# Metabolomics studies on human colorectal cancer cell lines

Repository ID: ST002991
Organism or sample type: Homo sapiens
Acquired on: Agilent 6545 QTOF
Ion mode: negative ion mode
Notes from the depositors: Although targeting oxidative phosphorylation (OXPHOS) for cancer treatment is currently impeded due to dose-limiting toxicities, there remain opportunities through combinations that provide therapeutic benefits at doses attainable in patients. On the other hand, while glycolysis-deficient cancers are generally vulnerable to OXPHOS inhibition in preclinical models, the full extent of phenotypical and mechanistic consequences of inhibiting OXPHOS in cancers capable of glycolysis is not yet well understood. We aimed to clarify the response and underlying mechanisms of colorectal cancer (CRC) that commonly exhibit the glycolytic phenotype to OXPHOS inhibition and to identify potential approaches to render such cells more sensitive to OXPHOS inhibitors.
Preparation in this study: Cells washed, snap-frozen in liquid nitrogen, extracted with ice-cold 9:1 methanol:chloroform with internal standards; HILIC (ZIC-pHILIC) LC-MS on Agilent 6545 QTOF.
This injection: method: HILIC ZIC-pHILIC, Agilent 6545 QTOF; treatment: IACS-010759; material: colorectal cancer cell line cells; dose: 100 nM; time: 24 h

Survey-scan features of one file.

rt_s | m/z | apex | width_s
1250 | 134.916 | 2.8e3 | 20
1250 | 281.003 | 2.7e3 | 28
1250 | 96.979 | 9.0e3 | 138
1250 | 417.095 | 2.8e3 | 5
1250 | 603.987 | 2.2e3 | 12
1251 | 88.988 | 5.5e3 | 47
1251 | 352.098 | 2.5e3 | 14
1252 | 78.977 | 2.6e3 | 22
1252 | 139.015 | 2.3e3 | 15
1254 | 96.960 | 1.1e4 | 20
1255 | 188.037 | 2.4e3 | 7
1257 | 331.001 | 2.2e3 | 34
1258 | 342.847 | 2.5e3 | 14
1259 | 292.848 | 2.3e3 | 20
1260 | 417.097 | 2.9e3 | 7
1260 | 155.066 | 2.9e3 | 76
1265 | 352.098 | 3.0e3 | 19
1265 | 398.815 | 2.5e3 | 29
1265 | 278.855 | 2.2e3 | 6
1268 | 337.926 | 2.7e3 | 53
1271 | 241.964 | 2.4e3 | 18
1272 | 342.847 | 2.6e3 | 23
1273 | 394.998 | 2.8e3 | 31
1274 | 144.975 | 4.0e3 | 104
1274 | 144.991 | 3.6e3 | 108
1276 | 435.084 | 2.9e3 | 49
1278 | 78.978 | 2.9e3 | 18
1279 | 191.036 | 2.6e3 | 26
1279 | 257.928 | 2.3e3 | 5
1282 | 120.053 | 5.3e3 | 26
1283 | 259.032 | 6.5e3 | 23
1283 | 560.900 | 3.4e3 | 24
1284 | 92.026 | 2.2e3 | 90
1286 | 234.923 | 3.2e3 | 17
1287 | 435.081 | 2.6e3 | 6
1287 | 281.001 | 2.3e3 | 8
1288 | 603.987 | 2.4e3 | 3
1290 | 100.986 | 3.1e3 | 137
1290 | 326.851 | 3.9e3 | 66
1292 | 120.053 | 4.7e3 | 14
1292 | 394.998 | 2.4e3 | 5
1292 | 188.981 | 9.0e3 | 168
1293 | 417.095 | 4.5e3 | 4
1294 | 258.940 | 4.0e3 | 19
1294 | 352.098 | 3.9e3 | 9
1295 | 241.964 | 2.3e3 | 7
1296 | 78.978 | 2.6e3 | 16
1297 | 234.922 | 4.7e3 | 6
1297 | 96.990 | 4.3e3 | 11
1298 | 204.913 | 6.7e3 | 87
1299 | 204.930 | 3.2e3 | 106
1299 | 138.955 | 2.9e3 | 18
1300 | 173.973 | 6.7e3 | 26
1300 | 281.002 | 2.5e3 | 18
1301 | 417.095 | 5.6e3 | 11
1307 | 234.922 | 4.3e3 | 7
1307 | 128.021 | 3.7e3 | 53
1308 | 579.026 | 6.5e3 | 20
1308 | 326.029 | 2.4e3 | 7
1309 | 352.098 | 4.9e3 | 11
1309 | 237.143 | 4.3e3 | 36
1311 | 326.035 | 2.9e3 | 5
1312 | 188.998 | 4.3e3 | 166
1312 | 444.995 | 2.2e3 | 37
1313 | 194.923 | 3.2e3 | 9
1314 | 579.052 | 2.9e3 | 9
1314 | 78.977 | 2.4e3 | 6
1315 | 174.971 | 6.7e3 | 7
1315 | 270.939 | 2.8e3 | 120
1315 | 239.159 | 2.4e3 | 5
1315 | 281.002 | 2.3e3 | 16
1318 | 603.986 | 2.2e3 | 12
1319 | 189.031 | 3.5e3 | 52
1319 | 234.941 | 3.8e3 | 28
1319 | 116.941 | 2.2e3 | 7
1321 | 139.014 | 2.6e3 | 39
1322 | 417.096 | 7.3e3 | 9
1322 | 156.959 | 4.6e3 | 3
1322 | 244.906 | 3.8e3 | 87
1322 | 311.901 | 2.2e3 | 54
1323 | 199.954 | 2.5e3 | 67
1323 | 352.098 | 6.0e3 | 8
1323 | 294.896 | 2.5e3 | 20
1323 | 337.925 | 2.4e3 | 16
1323 | 111.001 | 2.2e3 | 9
1324 | 418.076 | 4.7e3 | 43
1325 | 120.053 | 6.1e3 | 18
1325 | 132.923 | 3.1e3 | 133
1326 | 174.971 | 7.2e3 | 9
1326 | 366.846 | 2.2e3 | 11
1328 | 122.982 | 2.9e3 | 46
1328 | 435.106 | 2.3e3 | 35
1330 | 210.990 | 2.6e3 | 66
1331 | 138.940 | 3.6e3 | 5
1332 | 292.911 | 6.4e3 | 31
1332 | 331.000 | 2.4e3 | 9
1334 | 352.098 | 7.2e3 | 11
1334 | 210.972 | 5.4e3 | 146
1335 | 197.975 | 2.2e3 | 31
1336 | 560.900 | 2.9e3 | 9
